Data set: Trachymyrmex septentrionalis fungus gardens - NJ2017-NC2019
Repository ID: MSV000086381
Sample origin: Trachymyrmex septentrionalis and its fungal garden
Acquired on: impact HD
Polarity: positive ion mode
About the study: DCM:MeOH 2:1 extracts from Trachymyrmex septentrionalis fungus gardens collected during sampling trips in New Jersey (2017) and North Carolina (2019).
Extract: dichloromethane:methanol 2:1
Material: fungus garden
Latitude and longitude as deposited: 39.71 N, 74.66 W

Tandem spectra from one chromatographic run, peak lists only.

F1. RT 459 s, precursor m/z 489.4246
(83.0548 1)
(133.0748 1)
(208.1862 1)
(270.3016 1)
(447.3564 1)
(470.4731 1)
(486.4593 1)
(486.4991 1)
(487.3190 1)
(487.3561 3)
(487.4084 61)
(487.5029 1)
(489.4240 100)

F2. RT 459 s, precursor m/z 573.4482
(109.0748 2)
(119.0604 2)
(121.0780 2)
(149.1109 2)
(163.0882 2)
(195.0791 4)
(277.2047 3)
(283.2545 2)
(288.2536 2)
(300.3112 2)
(311.2882 2)
(317.1981 65)
(318.1994 12)
(319.2104 6)
(321.2922 4)
(411.3542 3)
(473.3601 3)
(474.3617 2)
(570.4930 5)
(570.6042 8)
(571.3920 2)
(571.4348 5)
(571.4794 5)
(573.4452 100)

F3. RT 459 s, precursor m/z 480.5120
(119.0601 3)
(123.0879 1)
(149.1103 1)
(173.1123 1)
(179.0478 1)
(226.2381 3)
(228.2160 3)
(228.2539 1)
(242.2705 1)
(254.2720 1)
(256.2489 8)
(256.2867 3)
(257.2518 1)
(268.2856 4)
(283.2497 2)
(284.2813 3)
(284.3203 2)
(295.1399 1)
(296.3194 3)
(309.1190 1)
(312.3168 1)
(429.4028 2)
(447.4085 2)
(464.5178 1)
(477.2119 1)
(478.4333 1)
(478.5296 2)
(480.5133 100)

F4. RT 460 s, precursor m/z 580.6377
(83.0547 2)
(121.0763 2)
(268.2875 8)
(270.3021 1)
(282.2990 2)
(284.2810 2)
(294.3023 2)
(296.3197 18)
(297.3195 6)
(300.3109 3)
(301.2036 2)
(324.3523 14)
(325.3565 5)
(328.3446 3)
(352.3839 5)
(353.3903 1)
(560.6149 4)
(562.6283 8)
(563.6279 5)
(564.5744 2)
(565.5723 2)
(577.3979 2)
(577.4538 4)
(577.5959 2)
(578.4492 4)
(578.4919 2)
(578.6230 37)
(580.6371 100)

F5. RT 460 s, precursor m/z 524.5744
(85.0704 1)
(254.2705 2)
(268.2871 37)
(269.2904 8)
(270.2999 2)
(272.2819 4)
(273.2858 1)
(282.3031 2)
(296.3202 37)
(297.3234 8)
(298.3270 1)
(300.3151 4)
(301.3180 1)
(324.3535 1)
(352.3865 1)
(506.5628 10)
(507.5664 4)
(508.5692 1)
(522.5948 41)
(524.5743 100)

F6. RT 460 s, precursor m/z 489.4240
(81.0397 1)
(119.0593 1)
(121.0741 1)
(124.0499 1)
(180.1567 1)
(193.0679 1)
(410.3808 1)
(411.3625 1)
(453.3811 2)
(455.3874 1)
(470.4726 1)
(486.3950 1)
(486.5002 2)
(487.3280 2)
(487.4089 63)
(489.4242 100)

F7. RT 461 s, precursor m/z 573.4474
(81.0371 5)
(111.0937 4)
(121.0785 5)
(137.1074 4)
(175.1302 4)
(179.0908 4)
(283.2502 5)
(311.2890 7)
(317.1983 61)
(318.2041 13)
(319.2155 22)
(321.2860 5)
(324.3490 5)
(471.4113 5)
(472.4162 5)
(473.3585 7)
(554.4885 6)
(556.4525 6)
(558.5993 6)
(570.4963 11)
(570.5640 8)
(570.6081 23)
(571.3534 6)
(571.4407 14)
(571.4830 17)
(571.5692 6)
(571.5971 8)
(573.4495 100)

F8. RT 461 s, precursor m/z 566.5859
(265.2400 4)
(267.2549 74)
(268.2589 12)
(282.2668 4)
(282.3040 8)
(283.2599 4)
(283.3101 3)
(284.2814 8)
(296.2862 3)
(296.3200 38)
(297.3237 7)
(298.3003 3)
(300.3149 24)
(301.3159 3)
(310.2997 14)
(310.3339 6)
(311.2948 7)
(312.3159 11)
(324.3542 5)
(352.3841 5)
(548.5834 9)
(549.5848 4)
(550.5909 6)
(563.4562 3)
(563.6264 3)
(564.4667 5)
(564.6407 43)
(566.5872 100)

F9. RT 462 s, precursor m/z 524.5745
(240.2526 1)
(254.2709 1)
(268.2867 36)
(269.2900 8)
(270.2990 2)
(272.2818 4)
(273.2840 1)
(282.3034 2)
(296.3199 36)
(297.3226 9)
(298.3264 1)
(300.3149 4)
(301.3179 1)
(324.3528 1)
(352.3847 1)
(506.5626 9)
(507.5656 4)
(508.5694 1)
(522.5942 44)
(524.5739 100)

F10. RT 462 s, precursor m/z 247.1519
(83.0297 7)
(107.0310 6)
(124.0618 100)
(125.0638 7)
(148.0633 23)
(149.0647 5)
(165.0917 13)
(185.0616 3)
(189.0972 5)

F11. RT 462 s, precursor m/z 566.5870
(95.0559 5)
(254.2707 4)
(265.2397 8)
(267.2560 68)
(268.2584 17)
(282.2649 4)
(282.3018 6)
(283.2545 3)
(284.2813 8)
(296.3205 34)
(297.3245 4)
(300.3157 24)
(301.3186 3)
(310.2993 19)
(310.3351 8)
(311.2889 7)
(312.3157 13)
(313.3209 4)
(324.3509 3)
(352.3861 5)
(548.5834 7)
(549.6074 4)
(550.5836 5)
(563.4617 4)
(563.6265 4)
(564.4783 5)
(564.6417 45)
(566.5866 100)

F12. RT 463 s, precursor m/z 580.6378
(109.0729 1)
(123.0153 1)
(123.0911 1)
(267.2545 1)
(268.2874 7)
(269.2938 2)
(282.3045 1)
(294.3064 2)
(296.3188 18)
(297.3238 6)
(300.3148 6)
(301.3215 1)
(310.3374 2)
(322.3321 1)
(324.3527 19)
(325.3563 3)
(352.3883 4)
(353.3880 3)
(560.6107 2)
(562.6261 9)
(563.6371 4)
(577.3395 1)
(577.4697 4)
(577.6050 1)
(578.4777 2)
(578.5353 1)
(578.6218 28)
(580.6375 100)

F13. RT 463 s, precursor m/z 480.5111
(95.0560 2)
(109.0714 1)
(121.0762 1)
(170.1702 1)
(226.2352 2)
(228.2167 4)
(228.2527 1)
(229.2156 1)
(242.2657 1)
(243.2739 1)
(247.1146 1)
(251.1085 1)
(254.2718 2)
(255.2158 1)
(256.2521 5)
(268.2905 1)
(282.3033 1)
(284.2834 3)
(284.3214 1)
(285.2871 1)
(352.3930 1)
(353.3954 1)
(464.5032 1)
(477.4245 1)
(478.4236 1)
(478.5172 1)
(480.5101 100)

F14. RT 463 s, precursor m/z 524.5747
(85.0705 1)
(254.2699 1)
(268.2870 38)
(269.2907 8)
(270.2996 1)
(272.2821 4)
(273.2854 1)
(282.3043 1)
(296.3202 38)
(297.3237 9)
(298.3261 1)
(300.3154 4)
(301.3192 1)
(324.3526 1)
(506.5641 11)
(507.5671 4)
(508.5688 1)
(522.5950 47)
(524.5744 100)

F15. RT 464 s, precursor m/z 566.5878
(109.0746 4)
(208.1904 4)
(254.2702 3)
(265.2370 7)
(267.2549 78)
(268.2590 15)
(269.2638 3)
(282.2998 6)
(284.2842 7)
(284.3206 3)
(296.3204 36)
(297.3228 9)
(300.3161 20)
(301.3234 3)
(310.2983 15)
(310.3340 8)
(311.2836 6)
(312.3176 9)
(324.3526 5)
(352.3851 6)
(548.5743 10)
(548.6152 7)
(549.6072 3)
(550.5939 4)
(563.4515 4)
(563.6318 4)
(564.6409 56)
(566.5877 100)

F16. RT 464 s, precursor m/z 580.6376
(83.0545 1)
(95.0543 1)
(268.2891 6)
(269.2884 1)
(282.3049 3)
(294.3002 2)
(296.3195 14)
(297.3223 5)
(300.3153 5)
(301.3191 1)
(310.3341 2)
(311.2878 1)
(322.3404 1)
(324.3534 19)
(325.3565 3)
(352.3849 10)
(353.3852 2)
(561.6212 1)
(562.6251 8)
(563.6348 5)
(564.6255 1)
(577.4662 3)
(578.3310 1)
(578.4186 1)
(578.4946 3)
(578.5421 1)
(578.6216 24)
(580.6375 100)

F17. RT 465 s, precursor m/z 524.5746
(85.0701 1)
(212.2213 1)
(254.2699 1)
(268.2869 37)
(269.2905 8)
(270.3007 2)
(272.2820 4)
(273.2856 1)
(282.3035 2)
(296.3198 36)
(297.3231 9)
(298.3269 1)
(300.3149 4)
(301.3179 1)
(324.3538 1)
(352.3840 1)
(506.5635 10)
(507.5664 4)
(508.5706 1)
(522.5950 47)
(524.5743 100)

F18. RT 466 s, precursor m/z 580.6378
(123.0908 1)
(181.0617 1)
(267.2575 1)
(268.2876 7)
(269.2909 2)
(272.2793 1)
(283.3206 1)
(294.3056 3)
(296.3205 15)
(297.3220 5)
(300.3147 6)
(301.3277 1)
(310.3382 3)
(324.3528 16)
(325.3561 4)
(328.3493 2)
(352.3841 4)
(353.3947 2)
(356.3787 1)
(562.6234 8)
(563.6318 3)
(564.6297 1)
(577.4523 2)
(577.6033 1)
(577.6495 1)
(578.4833 2)
(578.6212 25)
(580.6389 100)

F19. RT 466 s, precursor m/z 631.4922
(107.0566 1)
(109.0742 1)
(121.0776 1)
(151.1248 1)
(180.0870 1)
(195.1182 1)
(197.0583 1)
(212.1060 1)
(281.0398 1)
(284.9968 1)
(299.0448 1)
(313.2610 3)
(319.2134 9)
(320.2189 2)
(321.2273 2)
(336.2061 1)
(352.2334 1)
(355.0661 1)
(359.0233 1)
(375.2412 3)
(377.2627 1)
(490.4521 1)
(610.5159 1)
(628.5248 2)
(629.3745 47)
(629.5092 4)
(629.5493 3)
(631.4916 100)

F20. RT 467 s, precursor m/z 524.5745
(85.0700 1)
(240.2539 1)
(254.2704 1)
(268.2870 37)
(269.2909 8)
(270.2991 2)
(272.2822 4)
(273.2857 1)
(282.3036 2)
(296.3201 37)
(297.3235 8)
(298.3262 1)
(300.3147 4)
(301.3188 1)
(324.3520 1)
(506.5631 10)
(507.5676 4)
(508.5708 1)
(522.5948 47)
(524.5743 100)

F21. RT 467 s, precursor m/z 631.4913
(91.0256 1)
(149.0729 1)
(193.0994 1)
(223.0467 1)
(313.2638 3)
(314.2689 1)
(319.2161 11)
(320.2143 1)
(321.2315 1)
(335.2083 1)
(337.2624 1)
(349.2240 1)
(375.2426 4)
(376.2480 1)
(377.2564 1)
(491.4446 1)
(492.4424 1)
(575.4904 1)
(586.5341 1)
(610.5145 1)
(628.5211 1)
(628.5696 1)
(629.3732 46)
(629.5125 5)
(631.4902 100)

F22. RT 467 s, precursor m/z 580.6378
(268.2876 8)
(269.2891 1)
(272.2809 2)
(282.3019 1)
(294.3048 2)
(295.2934 2)
(296.3200 15)
(297.3250 3)
(300.3154 4)
(301.3278 1)
(310.3401 1)
(324.3524 19)
(325.3562 5)
(328.3509 2)
(350.3688 1)
(352.3829 5)
(353.3902 3)
(411.3531 1)
(560.6093 3)
(562.6248 8)
(563.5914 1)
(563.6340 4)
(577.3335 1)
(577.5025 1)
(578.4168 1)
(578.4931 3)
(578.6229 24)
(580.6379 100)

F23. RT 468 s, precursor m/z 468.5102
(85.0708 2)
(95.0568 2)
(156.1539 3)
(184.1857 2)
(195.0813 1)
(212.2211 27)
(213.2240 7)
(214.2308 1)
(216.2167 4)
(240.2540 16)
(241.2561 3)
(244.2504 3)
(268.2879 18)
(269.2920 3)
(270.3025 2)
(282.3045 3)
(296.3195 36)
(297.3233 7)
(300.3169 3)
(324.3535 2)
(352.3856 4)
(408.4472 3)
(450.4986 12)
(451.5026 5)
(466.2820 2)
(466.4345 4)
(466.5306 53)
(468.5099 100)

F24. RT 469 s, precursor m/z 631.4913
(125.0690 1)
(177.1064 1)
(221.0940 1)
(225.0317 1)
(235.1158 1)
(263.1494 1)
(299.0497 1)
(313.2620 2)
(319.2141 15)
(320.2170 3)
(321.2240 1)
(344.2621 1)
(349.2250 1)
(355.0626 1)
(375.2415 6)
(376.2423 1)
(377.2617 1)
(474.3051 1)
(490.4496 1)
(491.4529 1)
(628.5060 1)
(628.5560 2)
(628.6055 1)
(629.3733 33)
(629.4639 3)
(629.5168 3)
(629.5986 1)
(631.4904 100)

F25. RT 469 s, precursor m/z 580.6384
(254.2694 1)
(268.2847 7)
(269.2905 2)
(272.2779 1)
(282.3038 2)
(294.3062 1)
(295.2945 1)
(296.2877 1)
(296.3212 17)
(297.3206 3)
(300.3143 6)
(322.3451 1)
(324.3526 21)
(325.3581 6)
(326.3569 1)
(328.3445 2)
(352.3870 7)
(353.3878 2)
(411.3545 2)
(560.6167 1)
(561.6238 1)
(562.6290 8)
(563.6333 5)
(577.3315 1)
(578.4349 1)
(578.5116 2)
(578.6235 21)
(580.6381 100)

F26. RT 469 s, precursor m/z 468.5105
(121.0757 2)
(156.1534 3)
(161.1089 2)
(184.1885 2)
(212.2205 36)
(213.2244 3)
(214.2345 2)
(216.2156 3)
(240.2522 17)
(241.2558 4)
(242.2671 1)
(268.2869 15)
(269.2898 5)
(270.2964 2)
(282.3054 3)
(296.3205 37)
(297.3236 6)
(300.3159 6)
(324.3481 2)
(325.3559 2)
(352.3884 4)
(450.4978 16)
(451.5026 8)
(465.2790 1)
(466.4357 4)
(466.5294 59)
(468.5098 100)

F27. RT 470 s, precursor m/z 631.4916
(107.0559 1)
(159.0950 1)
(195.0826 1)
(225.0249 1)
(299.0517 1)
(307.1368 1)
(313.2646 2)
(319.2150 20)
(320.2175 5)
(321.2289 2)
(337.2586 1)
(345.1889 1)
(349.2241 1)
(375.2432 5)
(376.2444 2)
(377.2521 1)
(381.3449 1)
(474.3100 3)
(490.4543 1)
(530.3726 2)
(586.4387 1)
(587.4428 1)
(612.5070 1)
(628.5045 2)
(628.6012 2)
(629.3738 22)
(629.5150 5)
(631.4916 100)

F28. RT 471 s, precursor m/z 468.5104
(95.0560 2)
(149.1094 1)
(156.1513 2)
(212.2202 32)
(213.2249 5)
(216.2151 5)
(240.2527 17)
(241.2642 2)
(244.2495 2)
(268.2875 17)
(269.2865 3)
(272.2764 2)
(296.3201 27)
(297.3230 9)
(300.3181 3)
(324.3505 2)
(337.1468 1)
(352.3828 3)
(366.3809 1)
(415.4217 3)
(423.4334 2)
(424.4480 1)
(450.4997 13)
(451.5054 3)
(465.4130 2)
(466.4381 4)
(466.5309 55)
(468.5104 100)

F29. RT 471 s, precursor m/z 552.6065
(268.2876 1)
(282.3035 3)
(296.3200 63)
(297.3234 14)
(298.3267 1)
(300.3152 7)
(301.3186 1)
(324.3528 1)
(534.5956 9)
(535.5989 4)
(536.6027 1)
(550.6237 3)
(552.6064 100)

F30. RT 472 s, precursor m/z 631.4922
(164.0857 1)
(179.0561 1)
(205.1043 1)
(284.2034 2)
(284.9979 2)
(313.2587 3)
(319.2149 24)
(320.2182 5)
(351.2719 1)
(355.0587 2)
(356.0610 1)
(375.2423 8)
(376.2437 3)
(419.2429 2)
(474.3053 7)
(475.3169 2)
(490.4550 2)
(492.4383 1)
(530.3772 4)
(586.4386 5)
(587.4422 2)
(611.5496 2)
(628.5505 4)
(628.6329 1)
(629.3755 4)
(629.4785 6)
(629.5334 9)
(631.4908 100)

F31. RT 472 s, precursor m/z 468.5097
(79.0239 2)
(85.0690 2)
(95.0565 2)
(109.0733 2)
(135.0924 2)
(156.1534 4)
(184.1849 2)
(198.2049 2)
(212.2203 34)
(213.2216 5)
(214.2375 2)
(216.2146 4)
(240.2527 16)
(241.2585 4)
(268.2849 15)
(269.2910 3)
(296.3203 24)
(297.3213 8)
(300.3129 2)
(324.3539 3)
(352.3840 5)
(440.3860 2)
(450.4995 13)
(451.4981 5)
(466.3271 2)
(466.4350 2)
(466.5303 67)
(468.5091 100)

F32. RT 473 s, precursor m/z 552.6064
(268.2875 1)
(282.3036 3)
(296.3202 62)
(297.3236 14)
(298.3271 1)
(300.3152 7)
(301.3185 1)
(324.3528 1)
(534.5957 9)
(535.5991 4)
(536.6014 1)
(550.6239 3)
(552.6063 100)

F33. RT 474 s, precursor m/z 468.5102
(93.0425 2)
(97.0730 2)
(109.0746 2)
(110.0754 2)
(121.0768 2)
(135.0901 2)
(212.2207 35)
(213.2215 9)
(216.2158 3)
(240.2540 18)
(241.2558 4)
(242.2659 3)
(244.2466 2)
(268.2871 13)
(269.2911 4)
(282.3029 3)
(296.3191 34)
(297.3234 9)
(300.3127 2)
(324.3566 2)
(408.4400 2)
(415.4238 2)
(450.4960 11)
(451.5052 4)
(452.4969 2)
(465.4251 2)
(466.5309 62)
(468.5102 100)

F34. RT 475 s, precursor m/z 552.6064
(268.2870 1)
(282.3031 3)
(296.3198 61)
(297.3232 13)
(298.3259 1)
(300.3147 7)
(301.3183 1)
(324.3525 1)
(534.5954 9)
(535.5985 4)
(536.6025 1)
(550.6240 3)
(552.6060 100)

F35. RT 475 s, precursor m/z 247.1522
(107.0317 6)
(124.0613 100)
(125.0615 4)
(148.0639 20)
(165.0914 10)

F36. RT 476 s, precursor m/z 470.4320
(109.0750 1)
(149.1072 1)
(156.1524 1)
(184.1822 1)
(212.2198 11)
(213.2263 2)
(216.2156 2)
(226.2317 1)
(240.2529 6)
(241.2578 1)
(244.2490 1)
(268.2860 6)
(269.2918 1)
(282.3045 1)
(296.3197 11)
(297.3232 3)
(300.3108 1)
(417.3644 1)
(450.4956 5)
(451.5029 2)
(454.4077 1)
(455.4044 1)
(467.5341 6)
(468.2566 1)
(468.3756 1)
(468.5099 45)
(470.4317 100)

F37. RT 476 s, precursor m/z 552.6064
(268.2870 1)
(282.3036 3)
(296.3201 60)
(297.3233 14)
(298.3269 1)
(300.3152 6)
(301.3186 1)
(324.3531 1)
(534.5956 9)
(535.5984 4)
(536.6029 1)
(550.6248 3)
(552.6064 100)

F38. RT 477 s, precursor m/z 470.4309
(156.1519 1)
(212.2201 15)
(213.2231 1)
(214.2354 1)
(216.2172 1)
(240.2531 7)
(241.2556 1)
(251.1102 1)
(268.2877 6)
(269.2903 1)
(272.2833 1)
(296.3200 12)
(297.3246 2)
(300.3163 1)
(324.3592 1)
(352.3889 1)
(450.5019 5)
(451.5047 1)
(467.5331 4)
(468.3795 1)
(468.5099 35)
(470.4317 100)

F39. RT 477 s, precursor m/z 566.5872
(95.0562 3)
(254.2705 6)
(265.2406 5)
(267.2552 57)
(268.2574 15)
(282.2687 4)
(282.3032 8)
(284.2819 4)
(284.3169 3)
(296.3198 29)
(297.3233 5)
(298.2980 3)
(300.3165 14)
(301.3187 5)
(310.2990 14)
(310.3362 7)
(311.2982 4)
(312.3163 13)
(324.3541 5)
(325.3556 3)
(352.3873 4)
(548.5761 9)
(549.5879 5)
(550.5941 5)
(563.6292 4)
(564.4790 4)
(564.6426 100)
(566.5955 67)

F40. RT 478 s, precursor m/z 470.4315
(121.0764 1)
(135.0937 1)
(212.2200 11)
(213.2256 2)
(214.2434 1)
(216.2153 2)
(240.2539 6)
(241.2605 2)
(244.2491 1)
(268.2854 6)
(269.2944 2)
(272.2847 1)
(283.2476 1)
(296.3203 11)
(297.3236 2)
(300.3130 2)
(324.3513 1)
(352.3857 1)
(450.5008 5)
(451.4989 1)
(454.3989 1)
(467.5333 4)
(468.4587 1)
(468.5103 36)
(470.4317 100)

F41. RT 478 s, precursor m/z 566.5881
(254.2705 4)
(265.2392 6)
(267.2551 55)
(268.2599 7)
(282.2702 3)
(282.3038 7)
(284.2826 5)
(284.3159 3)
(295.2870 2)
(296.3202 31)
(297.3212 6)
(300.3136 14)
(301.3164 4)
(310.2981 14)
(310.3369 9)
(311.2925 4)
(312.3141 10)
(324.3528 3)
(352.3865 5)
(406.3047 3)
(548.5772 6)
(548.6039 6)
(549.5846 3)
(549.6110 4)
(550.5883 4)
(563.6318 4)
(564.6420 100)
(566.5911 73)

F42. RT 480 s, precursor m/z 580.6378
(267.2539 1)
(268.2866 7)
(269.2912 1)
(272.2835 1)
(282.3048 1)
(294.3027 1)
(296.3197 19)
(297.3243 3)
(298.3281 1)
(300.3154 4)
(310.3397 1)
(322.3369 1)
(324.3527 14)
(325.3571 4)
(326.3586 1)
(328.3466 2)
(352.3856 6)
(353.3879 1)
(356.3742 1)
(560.6124 1)
(562.6279 7)
(563.6282 3)
(564.6276 1)
(577.4689 1)
(578.4591 1)
(578.4972 1)
(578.6207 12)
(580.6380 100)

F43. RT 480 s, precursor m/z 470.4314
(184.1878 1)
(212.2209 13)
(213.2238 2)
(216.2181 1)
(240.2552 4)
(241.2556 2)
(268.2874 5)
(269.2911 1)
(282.3049 1)
(283.2493 1)
(296.3200 11)
(297.3232 2)
(298.3315 1)
(300.3170 1)
(324.3538 1)
(352.3865 1)
(417.3653 1)
(450.4984 5)
(451.5007 2)
(467.5331 4)
(468.5105 36)
(470.4314 100)

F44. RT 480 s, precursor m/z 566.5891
(254.2694 4)
(265.2384 4)
(267.2556 48)
(268.2581 11)
(282.2662 2)
(282.3042 6)
(283.2547 2)
(284.2827 4)
(284.3194 2)
(296.3203 25)
(297.3228 4)
(298.3067 2)
(300.3153 13)
(301.3213 3)
(310.3011 9)
(310.3367 9)
(311.2918 3)
(312.3143 10)
(324.3548 3)
(352.3871 4)
(548.5797 5)
(548.6088 7)
(549.5747 3)
(549.6129 2)
(550.5869 2)
(563.6276 3)
(564.6434 100)
(566.5895 60)

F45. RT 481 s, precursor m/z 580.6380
(81.0392 1)
(254.2710 1)
(268.2870 6)
(269.2891 2)
(272.2833 1)
(282.3050 1)
(294.3034 1)
(296.3196 17)
(297.3242 4)
(298.3260 1)
(300.3158 4)
(310.3366 1)
(324.3526 17)
(325.3561 4)
(326.3564 1)
(328.3495 3)
(329.3503 1)
(338.3652 1)
(352.3846 7)
(353.3880 2)
(356.3797 1)
(560.6083 1)
(562.6273 8)
(563.6318 3)
(564.6415 1)
(577.3340 1)
(578.6213 12)
(580.6379 100)

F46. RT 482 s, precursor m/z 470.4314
(156.1527 1)
(163.1276 1)
(212.2198 12)
(213.2257 2)
(216.2132 1)
(240.2530 8)
(241.2566 1)
(268.2855 5)
(269.2912 1)
(272.2820 1)
(296.3192 11)
(297.3230 2)
(300.3112 1)
(301.3176 1)
(450.4998 5)
(451.5002 2)
(452.5049 1)
(454.3999 1)
(467.4059 1)
(467.5350 4)
(468.4383 1)
(468.5093 38)
(470.4314 100)

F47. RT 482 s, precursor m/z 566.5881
(254.2689 4)
(265.2367 3)
(267.2551 40)
(268.2563 6)
(268.2879 2)
(282.3026 4)
(283.2493 2)
(283.3074 2)
(284.2826 4)
(296.2882 2)
(296.3205 20)
(297.3216 4)
(300.3157 9)
(310.3000 10)
(310.3369 7)
(311.2848 2)
(311.3019 2)
(311.3396 2)
(312.3152 7)
(324.3574 2)
(352.3897 3)
(548.5733 6)
(548.6104 5)
(549.5812 2)
(549.6177 2)
(550.5878 3)
(563.6281 3)
(564.6434 100)

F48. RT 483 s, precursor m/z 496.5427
(71.0528 1)
(240.2543 19)
(241.2560 4)
(242.2688 2)
(244.2478 2)
(254.2708 1)
(268.2873 30)
(269.2902 6)
(270.2999 1)
(272.2821 3)
(282.3074 1)
(296.3202 17)
(297.3242 5)
(300.3163 2)
(478.5309 8)
(479.5326 3)
(494.5626 100)
(496.5420 82)

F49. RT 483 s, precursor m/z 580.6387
(267.2529 1)
(268.2868 7)
(269.2919 1)
(272.2800 1)
(282.3010 1)
(294.3049 1)
(296.3192 17)
(297.3230 3)
(300.3152 3)
(301.3194 1)
(310.3392 1)
(311.2860 1)
(324.3529 16)
(325.3570 4)
(328.3487 3)
(352.3875 7)
(353.3901 1)
(356.3779 1)
(561.6215 1)
(562.6292 8)
(563.6335 3)
(564.6355 1)
(578.6233 9)
(580.6382 100)

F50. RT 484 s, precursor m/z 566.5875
(254.2709 4)
(265.2400 6)
(267.2549 39)
(268.2587 9)
(281.1937 2)
(282.2681 2)
(282.3034 3)
(283.2459 2)
(284.2835 3)
(284.3213 2)
(296.3195 18)
(297.3250 3)
(300.3140 11)
(301.3153 2)
(310.3019 8)
(310.3366 6)
(311.2841 5)
(312.3146 6)
(324.3552 2)
(352.3869 5)
(536.5751 2)
(548.5732 5)
(548.6078 6)
(549.5781 3)
(550.5912 3)
(563.6219 3)
(564.6432 100)
(566.5889 51)

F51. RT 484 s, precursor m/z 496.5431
(184.1889 1)
(212.2201 1)
(240.2536 20)
(241.2573 4)
(242.2677 2)
(244.2488 2)
(254.2702 2)
(268.2871 34)
(269.2903 7)
(270.3004 2)
(272.2822 3)
(282.3055 1)
(296.3196 20)
(297.3236 5)
(300.3152 3)
(324.3544 1)
(352.3832 1)
(478.5314 9)
(479.5353 4)
(494.5629 100)
(496.5428 79)
